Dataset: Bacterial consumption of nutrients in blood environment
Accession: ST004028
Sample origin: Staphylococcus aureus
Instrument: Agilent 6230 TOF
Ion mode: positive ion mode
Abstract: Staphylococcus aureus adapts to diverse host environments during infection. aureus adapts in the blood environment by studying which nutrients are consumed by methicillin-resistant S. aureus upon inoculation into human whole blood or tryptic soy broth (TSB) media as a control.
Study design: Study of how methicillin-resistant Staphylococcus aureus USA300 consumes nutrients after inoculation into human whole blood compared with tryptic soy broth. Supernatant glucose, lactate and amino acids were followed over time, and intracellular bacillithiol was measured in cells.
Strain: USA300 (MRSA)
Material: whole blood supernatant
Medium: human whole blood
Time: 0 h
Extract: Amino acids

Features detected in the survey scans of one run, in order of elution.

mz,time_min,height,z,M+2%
348.086,11.37,4.6e4,-,-
364.059,11.37,3.3e4,-,-
230.189,11.37,3.2e4,-,-
553.174,11.37,2.9e4,-,-
416.069,11.37,1.8e4,-,-
432.046,11.37,1.1e4,-,-
317.165,11.37,1.0e4,-,-
156.053,11.41,2.6e4,-,-
217.110,11.41,1.7e4,-,-
170.129,11.41,1.0e4,-,-
269.107,11.42,2.5e4,-,-
189.057,11.46,3.7e4,-,-
265.179,11.46,2.0e4,-,-
226.957,11.46,1.7e4,-,-
156.581,11.46,1.5e4,-,-
327.135,11.46,9.2e3,-,-
165.106,11.47,1.8e4,-,-
241.027,11.47,1.0e4,-,-
185.071,11.47,9.2e3,-,-
57.072,11.47,7.7e3,-,-
149.021,11.49,4.4e4,-,-
148.076,11.49,2.8e4,-,-
158.967,11.49,2.5e4,-,-
169.089,11.49,2.3e4,-,-
199.996,11.49,1.4e4,-,-
277.161,11.49,9.4e3,-,-
182.139,11.51,2.6e4,-,-
207.066,11.51,1.8e4,-,-
143.150,11.51,1.7e4,-,-
137.110,11.51,1.2e4,-,-
225.060,11.51,9.4e3,-,-
62.061,11.51,8.0e3,-,-
193.102,11.51,7.9e3,-,-
78.092,11.52,3.4e4,-,-
109.078,11.52,3.2e4,-,-
69.046,11.52,2.8e4,-,-
188.206,11.52,2.2e4,1,-
322.194,11.52,1.2e4,-,-
355.277,11.52,1.2e4,-,-
243.135,11.52,1.1e4,-,-
327.140,11.52,9.7e3,-,-
339.209,11.52,7.8e3,-,-
111.055,11.54,2.6e4,-,-
86.062,11.54,1.1e4,-,-
365.179,11.54,1.0e4,-,-
272.190,11.56,7.9e3,-,-
269.110,11.57,2.6e4,-,-
265.175,11.57,1.7e4,-,-
248.165,11.57,7.8e3,-,-
337.178,11.59,2.1e4,-,-
259.143,11.59,1.6e4,-,-
336.020,11.59,9.7e3,-,-
393.079,11.59,9.4e3,-,-
283.113,11.59,8.7e3,-,-
351.994,11.59,8.2e3,-,-
194.036,11.61,4.6e4,-,-
200.043,11.61,4.4e4,-,-
216.018,11.61,3.3e4,-,-
219.092,11.61,1.7e4,-,-
377.098,11.61,1.4e4,-,-
311.143,11.61,1.3e4,-,-
268.033,11.61,1.3e4,-,-
273.170,11.61,1.2e4,-,-
277.156,11.61,8.9e3,-,-
391.085,11.61,8.8e3,-,-
284.006,11.61,8.2e3,-,-
166.101,11.62,1.4e4,-,-
293.166,11.62,1.3e4,-,-
447.149,11.62,9.4e3,-,-
279.154,11.62,8.1e3,-,-
158.157,11.64,1.6e4,-,-
311.148,11.64,1.3e4,-,-
291.163,11.64,8.4e3,-,-
405.114,11.66,1.7e4,-,-
166.598,11.66,1.2e4,-,-
287.100,11.66,8.8e3,-,-
87.056,11.67,2.9e4,-,-
295.154,11.67,1.7e4,-,-
319.169,11.67,1.2e4,-,-
430.251,11.67,1.1e4,-,-
422.304,11.67,1.0e4,-,-
269.106,11.69,2.8e4,-,-
484.325,11.69,1.5e4,-,-
251.120,11.69,1.3e4,-,-
210.116,11.69,1.1e4,-,-
273.166,11.69,1.1e4,-,-
151.092,11.69,7.9e3,-,-
473.345,11.71,2.2e4,2,-
215.129,11.71,1.6e4,-,-
355.124,11.71,1.5e4,-,-
355.286,11.71,1.2e4,-,-
170.129,11.71,1.1e4,-,-
185.069,11.71,9.0e3,-,-
193.038,11.72,1.1e4,-,-
331.152,11.72,1.1e4,-,-
177.064,11.74,1.6e4,-,-
528.232,11.74,8.4e3,-,-
390.133,11.74,7.7e3,-,-
266.164,11.76,3.4e4,-,-
374.160,11.76,2.1e4,-,-
